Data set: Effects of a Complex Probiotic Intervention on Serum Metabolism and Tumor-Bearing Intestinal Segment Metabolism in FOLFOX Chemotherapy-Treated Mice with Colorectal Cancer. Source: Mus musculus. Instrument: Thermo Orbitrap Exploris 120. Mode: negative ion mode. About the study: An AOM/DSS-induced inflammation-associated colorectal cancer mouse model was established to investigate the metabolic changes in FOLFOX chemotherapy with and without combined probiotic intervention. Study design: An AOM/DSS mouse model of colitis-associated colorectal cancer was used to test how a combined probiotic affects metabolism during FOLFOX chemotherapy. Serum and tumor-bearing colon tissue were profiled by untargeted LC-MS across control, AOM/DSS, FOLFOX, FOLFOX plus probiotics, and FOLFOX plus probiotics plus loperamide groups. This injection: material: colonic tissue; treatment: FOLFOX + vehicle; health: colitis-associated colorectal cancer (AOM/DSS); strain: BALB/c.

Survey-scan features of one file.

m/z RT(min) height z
226.144 1.34 1.0e5 -
134.943 1.34 9.1e4 -
295.608 1.35 4.0e5 -
206.081 1.35 2.8e5 -
118.969 1.35 2.7e5 -
411.191 1.35 1.7e5 -
596.286 1.35 1.1e5 -
197.807 1.35 1.0e5 -
339.198 1.35 8.8e4 -
118.926 1.35 8.2e4 -
629.223 1.35 7.8e4 -
528.271 1.36 8.1e5 1
190.035 1.36 3.9e5 -
137.035 1.36 3.8e5 -
586.200 1.36 3.2e5 1
180.016 1.36 1.3e5 -
762.504 1.36 1.2e5 -
114.934 1.36 1.1e5 -
326.186 1.36 9.5e4 -
613.250 1.36 8.6e4 -
138.018 1.36 8.3e4 -
157.013 1.36 8.2e4 -
116.025 1.36 7.4e4 -
229.047 1.37 7.0e5 -
570.225 1.37 4.2e5 1
114.019 1.37 3.8e5 -
597.244 1.37 3.2e5 1
613.219 1.37 2.4e5 -
176.980 1.37 2.3e5 -
231.045 1.37 2.2e5 -
102.019 1.37 2.1e5 -
339.227 1.37 1.5e5 -
354.785 1.37 1.3e5 -
220.008 1.37 1.3e5 -
591.265 1.37 1.1e5 -
126.030 1.37 6.9e4 -
228.027 1.39 2.5e5 -
132.946 1.39 2.2e5 -
328.096 1.39 1.7e5 -
193.071 1.39 1.6e5 -
594.270 1.39 1.4e5 -
265.977 1.39 1.2e5 -
178.978 1.39 1.2e5 -
189.112 1.39 1.0e5 -
530.286 1.39 1.0e5 -
385.050 1.39 7.9e4 -
139.026 1.39 7.4e4 -
190.026 1.39 6.2e4 -
181.036 1.40 8.5e5 -
506.287 1.40 4.3e5 1
137.024 1.40 3.4e5 -
166.013 1.40 1.7e5 -
339.057 1.40 1.7e5 -
309.056 1.40 1.3e5 -
130.998 1.40 1.2e5 -
256.019 1.40 1.1e5 -
738.506 1.40 6.8e4 -
742.538 1.40 6.3e4 -
471.241 1.41 2.0e5 1
111.947 1.41 1.9e5 -
204.924 1.41 1.8e5 -
352.788 1.41 1.1e5 -
868.606 1.41 9.9e4 -
336.814 1.41 9.2e4 -
201.996 1.41 8.9e4 -
160.935 1.42 2.1e5 -
338.811 1.42 1.2e5 -
263.139 1.42 9.9e4 -
135.045 1.42 6.7e4 -
159.939 1.42 6.5e4 -
287.611 1.43 7.6e5 2
294.008 1.43 3.7e5 -
163.040 1.43 1.8e5 -
113.024 1.43 1.4e5 -
266.989 1.43 1.3e5 -
309.982 1.43 1.2e5 -
840.574 1.43 9.2e4 -
168.018 1.43 8.8e4 -
147.962 1.43 7.2e4 -
278.856 1.43 6.8e4 -
242.175 1.43 6.5e4 -
129.019 1.44 7.5e5 -
220.064 1.44 6.6e5 1
94.980 1.44 6.6e5 -
325.183 1.44 4.4e5 -
504.271 1.44 2.4e5 -
315.137 1.44 1.1e5 -
572.319 1.44 8.9e4 -
308.956 1.44 8.6e4 -
122.024 1.44 8.1e4 -
283.059 1.44 7.9e4 -
592.362 1.44 7.8e4 -
243.027 1.44 7.5e4 -
105.019 1.44 7.4e4 -
405.263 1.44 6.6e4 -
130.014 1.45 8.6e5 -
816.575 1.45 1.2e5 -
395.781 1.45 9.6e4 -
397.778 1.45 8.6e4 -
464.784 1.45 7.7e4 -
188.035 1.47 3.2e5 -
297.152 1.47 1.2e5 -
72.009 1.47 1.1e5 -
210.043 1.47 9.7e4 -
182.031 1.47 6.6e4 -
232.966 1.48 1.1e5 -
315.025 1.48 9.8e4 -
365.830 1.48 8.3e4 -
367.212 1.48 7.4e4 -
375.968 1.48 7.2e4 -
413.289 1.48 6.7e4 -
193.013 1.49 6.9e5 -
259.042 1.49 6.8e5 -
242.014 1.49 6.5e5 -
239.039 1.49 6.4e5 -
164.021 1.49 6.4e5 -
214.995 1.49 6.1e5 -
220.031 1.49 5.9e5 -
114.030 1.49 5.8e5 -
337.061 1.49 4.8e5 -
97.004 1.49 4.7e5 -
353.035 1.49 3.7e5 -
257.987 1.49 2.9e5 -
385.016 1.49 2.7e5 -
117.928 1.49 2.6e5 -
230.968 1.49 2.4e5 -
195.010 1.49 2.2e5 -
357.997 1.49 2.2e5 -
400.989 1.49 2.2e5 -
237.054 1.49 2.1e5 -
216.992 1.49 2.1e5 -
158.033 1.49 2.0e5 -
278.050 1.49 1.9e5 -
373.971 1.49 1.7e5 -
315.946 1.49 1.6e5 -
140.010 1.49 1.5e5 -
288.928 1.49 1.3e5 -
245.012 1.49 1.3e5 -
263.077 1.49 1.2e5 -
296.998 1.49 1.2e5 -
255.012 1.49 1.2e5 -
315.056 1.49 1.1e5 -
331.920 1.49 1.1e5 -
337.016 1.49 9.8e4 -
321.041 1.49 9.0e4 -
359.993 1.49 7.5e4 -
181.050 1.50 3.2e5 -
165.019 1.50 2.9e5 -
381.804 1.50 1.1e5 -
235.035 1.50 1.1e5 -
148.970 1.50 9.6e4 -
486.379 1.50 7.9e4 -
379.807 1.51 1.6e5 -
484.363 1.51 9.9e4 -
408.823 1.51 8.3e4 -
819.596 1.51 7.5e4 -
817.578 1.51 6.9e4 -
208.028 1.52 1.7e5 -
371.243 1.52 1.5e5 -
363.833 1.52 1.3e5 -
422.800 1.52 1.1e5 -
234.061 1.52 8.8e4 -
238.912 1.52 7.5e4 -
158.082 1.52 7.2e4 -
263.139 1.53 1.2e5 -
164.937 1.53 1.1e5 -
193.071 1.53 9.1e4 -
305.875 1.53 8.5e4 -
374.174 1.53 8.4e4 -
217.879 1.53 7.8e4 -
127.026 1.53 6.3e4 -
225.926 1.54 6.3e5 -
243.170 1.54 3.2e5 -
180.027 1.54 2.7e5 -
599.260 1.54 2.3e5 -
615.234 1.54 2.0e5 -
231.943 1.54 1.9e5 -
406.826 1.54 1.6e5 -
185.037 1.54 1.2e5 -
437.170 1.54 1.1e5 -
588.215 1.54 1.0e5 -
160.993 1.54 6.6e4 -
138.019 1.54 6.6e4 -
596.286 1.56 1.8e5 -
572.241 1.56 1.4e5 -
155.983 1.56 1.4e5 -
332.072 1.56 9.4e4 -
612.260 1.56 7.4e4 -
159.939 1.56 6.8e4 -
261.127 1.57 1.1e5 -
208.064 1.57 9.2e4 -
224.961 1.58 6.9e5 -
240.935 1.58 3.0e5 -
141.980 1.58 2.6e5 -
334.086 1.58 1.6e5 -
524.317 1.58 1.6e5 -
197.942 1.58 1.5e5 -
98.028 1.58 1.2e5 -
257.238 1.58 6.5e4 -
102.031 1.59 2.2e5 -
